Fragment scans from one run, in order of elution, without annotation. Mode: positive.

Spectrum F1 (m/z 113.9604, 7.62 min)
-----
55.0182 [6]
55.0546 [6]
67.0544 [8]
68.0497 [7]
69.0701 [56]
72.0809 [10]
72.9372 [100]
79.0542 [74]
86.0951 [7]
90.9450 [23]
96.0772 [51]
97.0605 [20]
113.9604 [12]
-----

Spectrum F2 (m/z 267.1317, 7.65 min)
-----
70.0653 [5]
72.0809 [6]
74.0602 [17]
84.0796 [11]
86.0952 [6]
100.0713 [20]
101.0739 [10]
120.0782 [7]
166.0862 [7]
167.1155 [100]
177.1024 [3]
184.0733 [5]
191.1179 [10]
193.0173 [3]
203.0791 [2]
220.9062 [3]
235.1079 [2]
249.1221 [2]
267.1316 [83]
-----

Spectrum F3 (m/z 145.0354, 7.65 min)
-----
84.9585 [8]
86.0952 [11]
91.0516 [19]
97.0034 [6]
99.0397 [5]
117.0540 [4]
118.0617 [100]
121.9635 [11]
122.0166 [65]
128.1051 [4]
145.0353 [3]
-----

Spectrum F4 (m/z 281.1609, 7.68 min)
-----
70.0653 [17]
72.0445 [5]
72.0809 [13]
84.0795 [7]
86.0951 [5]
100.0712 [5]
112.1079 [4]
114.0880 [35]
121.0734 [5]
123.0763 [5]
124.0375 [5]
136.0618 [6]
168.0767 [14]
178.0974 [10]
193.0971 [11]
206.0923 [7]
221.0919 [14]
222.1236 [5]
235.1416 [5]
249.0982 [15]
263.1367 [4]
281.1606 [100]
-----

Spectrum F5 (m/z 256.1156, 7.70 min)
-----
70.0653 [3]
72.0809 [3]
82.0394 [2]
84.0796 [3]
84.9585 [12]
86.0951 [2]
90.9740 [2]
99.0873 [2]
100.0713 [3]
121.0119 [3]
158.9277 [8]
166.0861 [2]
176.9383 [7]
204.9333 [4]
214.9176 [2]
222.9434 [2]
224.0414 [7]
224.1108 [2]
232.9281 [14]
238.1050 [2]
250.9386 [8]
256.1155 [100]
-----

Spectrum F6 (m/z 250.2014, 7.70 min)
-----
56.0499 [4]
58.0655 [3]
70.0653 [7]
72.0809 [2]
81.0693 [4]
86.0952 [3]
98.0921 [100]
116.1036 [73]
134.0954 [2]
174.1489 [20]
226.9233 [2]
232.1905 [2]
250.2013 [80]
-----

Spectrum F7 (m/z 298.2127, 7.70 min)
-----
61.0110 [4]
72.0809 [3]
100.0713 [21]
114.0881 [4]
136.0619 [100]
145.0318 [2]
182.1177 [3]
185.1285 [8]
266.1863 [13]
298.2126 [59]
-----

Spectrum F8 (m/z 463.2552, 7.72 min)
-----
70.0653 [21]
84.0796 [2]
106.0605 [5]
110.0924 [2]
112.0716 [9]
112.1080 [5]
114.0881 [10]
133.0751 [4]
145.0761 [13]
147.0917 [3]
169.1336 [4]
171.0917 [2]
171.1492 [19]
190.1338 [9]
301.2024 [100]
463.2550 [25]
-----

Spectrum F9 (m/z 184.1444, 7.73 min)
-----
70.0653 [53]
71.0686 [8]
72.9372 [2]
86.0951 [5]
95.0456 [2]
101.9446 [4]
110.0924 [2]
112.0828 [5]
113.0861 [5]
113.9604 [2]
114.9610 [1]
114.9635 [1]
119.9579 [2]
124.9980 [4]
152.1182 [68]
184.1444 [100]
-----

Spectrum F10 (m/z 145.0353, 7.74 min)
-----
56.9651 [3]
60.9868 [3]
62.9293 [3]
69.0337 [2]
69.0700 [2]
71.0493 [3]
75.0261 [2]
78.9970 [5]
84.9585 [10]
86.0588 [2]
86.0951 [15]
93.0333 [2]
97.0033 [6]
98.9822 [3]
99.0396 [4]
104.0033 [3]
118.0617 [16]
121.9635 [16]
122.0166 [100]
128.1051 [6]
145.0353 [2]
-----

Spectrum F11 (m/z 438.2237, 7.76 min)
-----
70.0653 [2]
72.0445 [8]
72.0809 [18]
85.0272 [3]
114.0880 [90]
131.0594 [9]
184.0733 [2]
244.1445 [100]
276.1707 [33]
438.2232 [9]
-----

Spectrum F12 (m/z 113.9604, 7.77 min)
-----
55.0182 [5]
55.0546 [5]
67.0544 [5]
68.0497 [8]
69.0701 [37]
72.0809 [7]
72.9373 [100]
79.0543 [59]
86.0951 [5]
90.9450 [20]
96.0773 [34]
97.0606 [14]
108.9543 [3]
113.9604 [9]
-----

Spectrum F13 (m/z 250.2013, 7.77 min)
-----
56.0499 [6]
58.0655 [3]
70.0653 [8]
72.0810 [2]
81.0693 [4]
84.0796 [2]
86.0952 [2]
98.0922 [100]
116.1036 [92]
174.1489 [8]
207.1492 [3]
250.2014 [77]
-----

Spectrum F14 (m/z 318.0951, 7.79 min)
-----
70.0653 [4]
72.0809 [9]
84.0796 [5]
85.0748 [7]
86.0952 [7]
92.0468 [4]
100.0713 [3]
114.0880 [13]
115.0914 [6]
120.0418 [89]
121.0451 [54]
143.1181 [4]
157.1336 [8]
158.1370 [6]
184.0733 [3]
187.0866 [4]
188.0900 [7]
198.1601 [8]
199.1633 [7]
204.1132 [8]
205.1165 [13]
318.0949 [100]
-----

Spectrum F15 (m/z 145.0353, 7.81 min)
-----
60.9868 [3]
62.9294 [3]
75.0262 [3]
78.9970 [3]
84.9585 [10]
86.0952 [12]
93.0333 [3]
97.0034 [7]
98.9822 [3]
99.0398 [4]
104.0033 [2]
116.9938 [3]
117.0538 [4]
117.0665 [2]
118.0617 [6]
118.0697 [4]
121.9635 [16]
122.0166 [100]
127.0370 [2]
128.1052 [4]
145.0354 [4]
-----

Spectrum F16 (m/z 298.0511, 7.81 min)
-----
70.0653 [5]
72.0809 [3]
84.0796 [3]
86.0952 [3]
100.0713 [7]
114.0880 [2]
136.0619 [40]
184.0734 [3]
185.1648 [3]
254.0610 [100]
266.1862 [5]
272.0715 [6]
-----

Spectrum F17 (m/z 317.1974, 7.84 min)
-----
70.0653 [5]
72.0445 [2]
72.0809 [6]
84.0796 [4]
85.0748 [5]
86.0952 [3]
92.0468 [3]
98.0922 [2]
112.0716 [3]
114.0881 [11]
120.0418 [77]
143.1180 [4]
157.1336 [10]
184.0733 [2]
187.0867 [6]
198.1601 [9]
204.1132 [12]
317.1974 [100]
-----

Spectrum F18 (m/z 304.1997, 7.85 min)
-----
69.0701 [7]
72.0809 [7]
84.0796 [6]
85.0272 [5]
86.0952 [23]
90.9740 [6]
128.1051 [6]
133.0751 [7]
175.0866 [8]
180.8881 [6]
197.8909 [6]
202.0974 [7]
208.8830 [17]
216.1132 [7]
219.1104 [4]
226.8936 [21]
232.1784 [4]
233.1261 [14]
260.1758 [57]
260.2097 [9]
280.8678 [8]
304.1996 [100]
-----

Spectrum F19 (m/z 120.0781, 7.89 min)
-----
53.0390 [1]
91.0517 [4]
93.0666 [11]
103.0490 [45]
120.0782 [100]
-----

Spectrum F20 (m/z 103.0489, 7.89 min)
-----
51.0233 [1]
53.0390 [19]
55.0183 [1]
68.9363 [2]
77.0387 [1]
81.0329 [1]
83.9471 [1]
86.9311 [1]
95.0456 [13]
103.0489 [100]
-----

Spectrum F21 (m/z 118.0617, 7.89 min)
-----
53.0390 [26]
58.0655 [20]
59.0733 [26]
62.0741 [2]
62.0821 [2]
63.9424 [1]
65.0243 [2]
72.0810 [3]
76.9330 [5]
81.0329 [3]
86.8829 [2]
91.0516 [21]
92.9616 [2]
95.0457 [16]
97.9581 [2]
100.1076 [2]
101.0609 [2]
105.0401 [8]
111.9492 [2]
118.0616 [100]
-----

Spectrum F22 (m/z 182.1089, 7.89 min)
-----
103.0489 [3]
120.0782 [100]
121.0815 [45]
122.0848 [77]
123.0689 [3]
182.1060 [2]
182.1088 [4]
-----

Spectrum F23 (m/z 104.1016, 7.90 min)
-----
53.0390 [2]
54.0423 [2]
58.0655 [8]
60.0811 [25]
96.0490 [1]
97.0034 [1]
104.1016 [100]
-----

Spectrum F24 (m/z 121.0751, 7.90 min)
-----
53.0390 [20]
77.0387 [2]
91.0516 [73]
92.0549 [8]
93.0665 [21]
94.0698 [19]
95.0457 [12]
103.0490 [6]
104.0522 [100]
105.0289 [9]
105.0401 [4]
-----

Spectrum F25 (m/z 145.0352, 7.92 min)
-----
56.9651 [3]
60.9868 [2]
62.9293 [4]
71.0493 [3]
72.0445 [4]
78.9970 [3]
84.9585 [10]
86.0587 [2]
86.0951 [13]
93.0333 [4]
97.0033 [9]
99.0396 [6]
102.9649 [2]
115.0508 [3]
117.0664 [3]
118.0616 [3]
121.9634 [18]
122.0165 [100]
127.1211 [3]
128.0476 [2]
128.1051 [8]
145.0352 [6]
-----

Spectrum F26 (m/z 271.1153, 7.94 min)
-----
70.0653 [5]
72.0809 [4]
72.9372 [4]
79.0542 [7]
84.0796 [12]
86.0951 [8]
99.0873 [7]
103.0489 [19]
107.0445 [11]
113.9603 [9]
114.0881 [23]
123.0526 [14]
131.0483 [15]
141.0522 [98]
147.0553 [4]
153.0523 [4]
196.8832 [5]
202.1073 [7]
207.0766 [6]
239.1390 [24]
247.8939 [8]
271.1152 [100]
-----

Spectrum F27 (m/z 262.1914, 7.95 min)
-----
58.0655 [2]
70.0653 [2]
72.0445 [5]
72.0809 [5]
84.0796 [3]
84.9584 [2]
86.0952 [2]
90.9740 [1]
91.0516 [3]
100.0713 [39]
114.0880 [6]
130.0642 [3]
136.1122 [1]
149.1074 [10]
157.0761 [5]
163.1230 [37]
175.0868 [3]
198.1319 [5]
203.0813 [3]
237.9083 [1]
245.0922 [5]
262.1915 [100]
-----

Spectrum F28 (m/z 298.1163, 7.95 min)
-----
59.0495 [4]
61.0109 [2]
70.0653 [10]
72.0809 [9]
84.0796 [7]
84.9585 [2]
86.0952 [9]
100.0713 [9]
104.1016 [2]
110.0672 [2]
114.0881 [4]
136.0619 [44]
164.1071 [3]
182.1177 [2]
184.0734 [6]
199.1442 [2]
227.1755 [4]
254.0608 [2]
266.1500 [2]
266.1865 [4]
280.1908 [4]
298.1164 [100]
-----

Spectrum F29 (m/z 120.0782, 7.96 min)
-----
53.0390 [1]
75.9976 [2]
91.0516 [3]
92.0468 [3]
93.0665 [11]
103.0490 [43]
120.0782 [100]
-----

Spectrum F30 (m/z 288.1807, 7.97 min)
-----
57.0703 [6]
60.0811 [11]
67.0545 [9]
70.0653 [2]
72.0809 [2]
84.0796 [2]
85.0272 [16]
85.0636 [100]
86.0952 [3]
90.9740 [9]
144.1020 [3]
145.0860 [7]
184.0736 [3]
220.9346 [2]
229.1072 [11]
288.1806 [74]
-----

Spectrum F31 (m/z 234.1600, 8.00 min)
-----
70.0653 [3]
84.0796 [4]
84.9585 [8]
86.0588 [2]
86.0952 [4]
90.0523 [6]
98.0921 [32]
100.0713 [3]
120.0418 [100]
132.0434 [18]
134.0590 [6]
141.1022 [5]
198.1124 [3]
210.9505 [7]
216.1229 [4]
217.1335 [17]
228.9613 [3]
234.1601 [73]
-----

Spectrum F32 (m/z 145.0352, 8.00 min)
-----
62.9293 [5]
69.0336 [2]
69.0701 [3]
71.0493 [2]
72.0446 [3]
75.0261 [2]
78.9971 [5]
84.9585 [13]
86.0588 [3]
86.0951 [19]
93.0332 [3]
97.0034 [6]
98.9823 [2]
99.0398 [6]
104.0034 [5]
117.0664 [2]
118.0617 [3]
121.9634 [19]
122.0166 [100]
128.1051 [5]
145.0353 [3]
-----

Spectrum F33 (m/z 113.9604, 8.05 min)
-----
55.0183 [5]
55.0546 [3]
67.0544 [5]
68.0497 [9]
69.0701 [46]
71.0857 [4]
72.0809 [6]
72.9373 [100]
79.0542 [67]
86.0951 [5]
90.9450 [22]
96.0772 [49]
97.0605 [16]
113.9604 [10]
-----

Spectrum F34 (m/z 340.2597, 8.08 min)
-----
58.0655 [22]
70.0653 [100]
72.0445 [17]
72.0809 [15]
82.0646 [8]
84.0796 [32]
86.0952 [19]
99.0873 [9]
100.0713 [69]
101.1022 [16]
111.0764 [29]
112.0716 [59]
114.0880 [21]
143.1180 [58]
148.0757 [8]
155.1179 [15]
178.0861 [15]
184.0733 [16]
212.1757 [85]
251.1754 [8]
308.2331 [16]
340.2594 [62]
-----

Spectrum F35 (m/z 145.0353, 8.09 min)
-----
60.0447 [2]
62.9293 [5]
72.0446 [3]
78.9971 [5]
84.9585 [9]
86.0952 [14]
97.0033 [6]
98.9823 [4]
99.0397 [5]
104.0034 [3]
117.0664 [3]
118.0617 [3]
118.0699 [4]
121.9635 [17]
122.0166 [100]
127.0372 [2]
128.1052 [5]
135.0918 [2]
145.0353 [5]
-----

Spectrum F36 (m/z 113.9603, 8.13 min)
-----
55.0182 [4]
55.0546 [7]
67.0544 [6]
68.0497 [8]
69.0700 [50]
71.0856 [5]
72.0809 [8]
72.9372 [100]
79.0542 [71]
86.0951 [6]
90.9450 [22]
96.0772 [46]
97.0605 [15]
113.9603 [12]
-----

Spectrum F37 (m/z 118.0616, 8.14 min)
-----
53.0390 [8]
58.0654 [82]
59.0733 [100]
72.0809 [8]
76.9330 [6]
91.0515 [3]
95.0456 [4]
100.1076 [13]
118.0616 [18]
-----

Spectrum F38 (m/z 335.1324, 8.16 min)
-----
62.9819 [2]
70.0652 [15]
72.0809 [9]
84.0431 [4]
84.0795 [12]
86.0951 [21]
87.0978 [2]
100.0712 [4]
103.0488 [2]
104.1014 [3]
114.0878 [6]
121.0620 [6]
128.0799 [4]
129.1003 [7]
155.0817 [3]
176.0555 [2]
184.0732 [14]
199.1803 [3]
211.0848 [2]
271.0799 [43]
303.1061 [88]
335.1323 [100]
-----

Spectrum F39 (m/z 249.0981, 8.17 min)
-----
55.9347 [4]
70.0653 [100]
72.0809 [4]
81.0442 [7]
84.0796 [4]
84.9585 [4]
86.0951 [6]
91.0516 [5]
109.0357 [13]
120.0781 [5]
124.0487 [18]
125.0691 [4]
136.0505 [6]
152.0455 [33]
178.0974 [13]
204.0767 [8]
206.0924 [7]
221.1033 [27]
225.9151 [4]
231.0876 [4]
232.0716 [8]
249.0982 [65]
-----

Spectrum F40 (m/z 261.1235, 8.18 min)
-----
70.0653 [83]
91.0515 [4]
98.0557 [30]
107.0444 [40]
113.0668 [7]
119.0465 [7]
136.0757 [100]
143.1180 [2]
147.0441 [5]
154.0737 [10]
155.0815 [14]
188.1068 [3]
215.1179 [2]
233.1284 [7]
237.9084 [4]
261.1234 [80]
-----

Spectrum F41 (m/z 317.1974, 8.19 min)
-----
70.0653 [9]
72.0809 [8]
84.0796 [3]
86.0951 [5]
100.0712 [3]
102.0498 [3]
110.0924 [3]
112.0715 [6]
114.0880 [12]
129.0428 [3]
142.0864 [3]
156.0630 [35]
158.0437 [100]
159.0553 [11]
169.1335 [17]
171.1492 [5]
177.0658 [3]
182.0423 [44]
184.0230 [23]
184.0733 [5]
187.0865 [81]
317.1972 [61]
-----

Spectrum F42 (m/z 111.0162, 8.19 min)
-----
53.0390 [3]
55.0182 [11]
55.0546 [26]
65.0388 [4]
67.0544 [6]
68.0497 [4]
69.0336 [7]
69.0700 [13]
81.0693 [3]
83.0485 [13]
83.0597 [4]
83.0849 [4]
88.0023 [100]
91.0515 [11]
93.0665 [30]
94.0253 [5]
95.0456 [3]
97.0052 [53]
106.0101 [4]
-----

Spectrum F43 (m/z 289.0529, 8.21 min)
-----
70.0653 [2]
84.0796 [3]
84.9585 [4]
86.0952 [7]
90.9740 [100]
139.0003 [4]
169.0108 [4]
171.0264 [6]
184.0734 [2]
213.0370 [7]
220.9346 [26]
229.0319 [2]
237.9084 [9]
265.9032 [2]
289.0530 [48]
-----

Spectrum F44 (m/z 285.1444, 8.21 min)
-----
55.0182 [5]
70.0653 [5]
72.0809 [4]
84.0796 [4]
112.0716 [9]
121.0734 [2]
133.0750 [2]
147.0918 [3]
149.0711 [2]
163.0866 [6]
175.0866 [4]
181.0972 [40]
191.0815 [10]
193.0972 [10]
203.0816 [3]
207.1128 [7]
235.1078 [5]
239.1391 [6]
253.1183 [3]
257.1494 [5]
267.1339 [27]
285.1445 [100]
-----

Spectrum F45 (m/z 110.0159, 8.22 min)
-----
65.0387 [5]
67.0418 [2]
67.0544 [7]
68.0577 [5]
77.9988 [17]
80.0494 [4]
80.0575 [2]
82.0362 [4]
82.0645 [19]
82.0726 [6]
83.0598 [3]
87.0021 [100]
90.1281 [2]
92.0468 [8]
96.0058 [10]
100.0199 [4]
104.9987 [8]
-----

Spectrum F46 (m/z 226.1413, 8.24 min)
-----
67.0544 [2]
70.0653 [2]
72.0809 [2]
84.0796 [2]
86.0952 [3]
90.9740 [12]
95.0456 [4]
100.0712 [1]
110.0560 [2]
123.0413 [3]
124.0376 [3]
134.0953 [2]
138.0550 [14]
138.0914 [1]
148.0394 [1]
155.0702 [4]
155.1180 [1]
166.0499 [14]
194.1368 [1]
198.0760 [2]
212.0554 [3]
226.1413 [100]
-----

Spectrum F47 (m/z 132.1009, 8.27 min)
-----
69.0701 [15]
73.0286 [3]
80.9059 [2]
80.9922 [2]
86.0951 [100]
89.9372 [2]
90.9006 [3]
90.9376 [2]
98.9989 [10]
104.0441 [2]
108.9468 [3]
122.0166 [16]
132.1010 [5]
-----

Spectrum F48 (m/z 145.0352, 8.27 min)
-----
56.9651 [3]
62.9293 [5]
75.0261 [3]
78.9971 [5]
84.9584 [10]
86.0952 [15]
93.0333 [5]
97.0033 [7]
99.0397 [5]
104.0034 [2]
116.9939 [3]
117.0664 [3]
121.9635 [15]
122.0165 [100]
127.0373 [3]
128.1051 [7]
135.0970 [2]
145.0353 [5]
-----

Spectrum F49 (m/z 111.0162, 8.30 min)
-----
53.0390 [3]
55.0182 [11]
55.0546 [20]
65.0388 [3]
67.0544 [3]
68.0497 [4]
69.0337 [7]
69.0701 [13]
78.9990 [2]
81.0693 [4]
83.0485 [10]
83.0598 [4]
83.0849 [2]
88.0023 [100]
91.0516 [10]
93.0301 [2]
93.0413 [2]
93.0665 [24]
94.0253 [5]
97.0053 [38]
106.0101 [2]
-----

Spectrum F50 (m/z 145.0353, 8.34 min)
-----
56.9652 [2]
60.9868 [2]
62.9294 [4]
69.0702 [4]
71.0493 [4]
72.0446 [3]
75.0262 [4]
75.0554 [8]
78.9971 [5]
84.9585 [11]
85.0272 [4]
86.0588 [3]
86.0952 [16]
93.0333 [6]
97.0034 [6]
99.0397 [5]
104.0034 [4]
117.0666 [2]
121.9635 [22]
122.0166 [100]
128.1051 [6]
145.0354 [4]
-----

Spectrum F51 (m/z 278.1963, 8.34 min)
-----
56.0499 [5]
58.0655 [3]
59.0495 [21]
70.0653 [6]
72.0809 [5]
81.0693 [5]
84.0796 [3]
86.0952 [3]
87.0422 [3]
98.0921 [100]
101.0546 [33]
116.1036 [10]
144.1020 [4]
156.1384 [3]
174.1489 [15]
202.1438 [30]
231.9951 [3]
260.1855 [2]
278.1963 [60]
-----

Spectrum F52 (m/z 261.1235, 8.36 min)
-----
70.0653 [89]
81.0694 [6]
84.0796 [8]
84.9585 [12]
86.0952 [7]
98.0557 [29]
102.0861 [10]
107.0445 [41]
113.0668 [7]
116.1036 [7]
119.0466 [5]
123.1141 [10]
136.0758 [100]
154.0737 [11]
155.0815 [17]
160.0757 [6]
170.0336 [9]
219.8977 [5]
233.1285 [8]
237.9083 [31]
255.9189 [5]
261.1236 [100]
-----

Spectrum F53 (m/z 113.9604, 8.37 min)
-----
55.0182 [6]
55.0546 [9]
67.0544 [4]
68.0497 [8]
69.0701 [53]
71.0493 [5]
71.0857 [5]
72.0810 [9]
72.9372 [100]
79.0543 [83]
86.0952 [8]
90.9450 [24]
96.0773 [50]
97.0605 [14]
113.9604 [13]
-----

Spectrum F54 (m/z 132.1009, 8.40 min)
-----
69.0701 [2]
86.0952 [100]
90.9376 [3]
98.9990 [7]
122.0166 [12]
125.9592 [2]
-----

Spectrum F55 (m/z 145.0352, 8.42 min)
-----
62.9294 [6]
71.0493 [3]
72.0446 [2]
75.0262 [5]
78.9971 [5]
84.9585 [11]
86.0588 [3]
86.0952 [9]
93.0333 [4]
97.0034 [10]
99.0397 [5]
104.0035 [3]
117.0666 [3]
121.9635 [20]
122.0166 [100]
128.1051 [3]
145.0353 [6]
-----

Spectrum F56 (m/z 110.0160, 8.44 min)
-----
65.0388 [3]
67.0544 [5]
68.0578 [6]
72.9372 [3]
77.9988 [13]
82.0363 [4]
82.0646 [13]
82.0726 [3]
87.0022 [100]
92.0468 [4]
96.0041 [2]
96.0057 [12]
100.0199 [4]
104.9987 [6]
-----

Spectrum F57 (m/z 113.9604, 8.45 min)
-----
53.0390 [4]
55.0546 [5]
67.0545 [6]
68.0497 [10]
69.0701 [53]
71.0856 [7]
72.0809 [4]
72.9372 [100]
79.0543 [70]
86.0952 [7]
90.9450 [22]
96.0772 [52]
97.0605 [21]
113.9603 [15]
-----

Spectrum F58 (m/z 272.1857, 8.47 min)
-----
58.0655 [100]
81.0693 [14]
84.0796 [10]
84.9584 [3]
85.0635 [3]
115.0357 [6]
123.1141 [22]
129.9673 [2]
140.1434 [8]
174.9002 [2]
272.1855 [83]
-----

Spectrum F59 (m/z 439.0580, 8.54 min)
-----
70.0653 [11]
84.0796 [7]
86.0952 [10]
136.9312 [22]
154.9417 [66]
172.9523 [100]
184.0733 [12]
190.9628 [27]
214.9628 [8]
230.0489 [11]
240.0330 [16]
258.0439 [75]
276.0544 [36]
288.0544 [6]
307.9996 [15]
310.0150 [17]
326.0101 [64]
338.0101 [20]
344.0209 [10]
356.0206 [10]
398.0313 [19]
416.0418 [70]
-----

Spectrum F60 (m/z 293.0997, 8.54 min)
-----
69.0700 [2]
70.0653 [7]
72.0809 [8]
81.0692 [2]
84.0796 [9]
86.0952 [11]
90.9740 [5]
91.0515 [2]
95.0820 [2]
98.0921 [2]
100.0712 [5]
104.1016 [2]
105.0289 [2]
114.0879 [2]
120.0781 [4]
124.9980 [2]
161.1073 [24]
184.0733 [6]
234.0787 [2]
261.0733 [3]
275.1754 [2]
293.0995 [100]
-----

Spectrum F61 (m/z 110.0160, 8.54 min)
-----
54.0423 [2]
65.0388 [4]
67.0418 [2]
67.0544 [5]
68.0578 [5]
77.9987 [13]
82.0362 [3]
82.0645 [15]
82.0726 [4]
87.0021 [100]
92.0468 [5]
93.0413 [2]
96.0058 [12]
100.0199 [4]
104.9987 [5]
-----

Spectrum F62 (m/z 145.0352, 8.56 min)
-----
62.9293 [5]
69.0701 [2]
72.0446 [2]
75.0262 [7]
78.9971 [6]
84.9585 [9]
85.0273 [4]
86.0588 [3]
86.0952 [19]
93.0333 [7]
97.0033 [8]
99.0397 [6]
104.0034 [3]
117.0664 [3]
118.0616 [3]
121.9636 [19]
122.0166 [100]
128.1053 [8]
145.0353 [7]
-----

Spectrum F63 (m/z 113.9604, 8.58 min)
-----
55.0546 [8]
67.0544 [9]
68.0497 [8]
69.0701 [62]
71.0857 [5]
72.0809 [8]
72.9373 [100]
79.0543 [99]
86.0952 [10]
90.9450 [30]
96.0772 [63]
97.0606 [21]
113.9605 [15]
-----

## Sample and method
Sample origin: Caenorhabditis elegans
Mass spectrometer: Q Exactive HF
Genotype: cest-33 mutant
Material: worm body (endo-metabolome)
Method: positive ion mode
Study: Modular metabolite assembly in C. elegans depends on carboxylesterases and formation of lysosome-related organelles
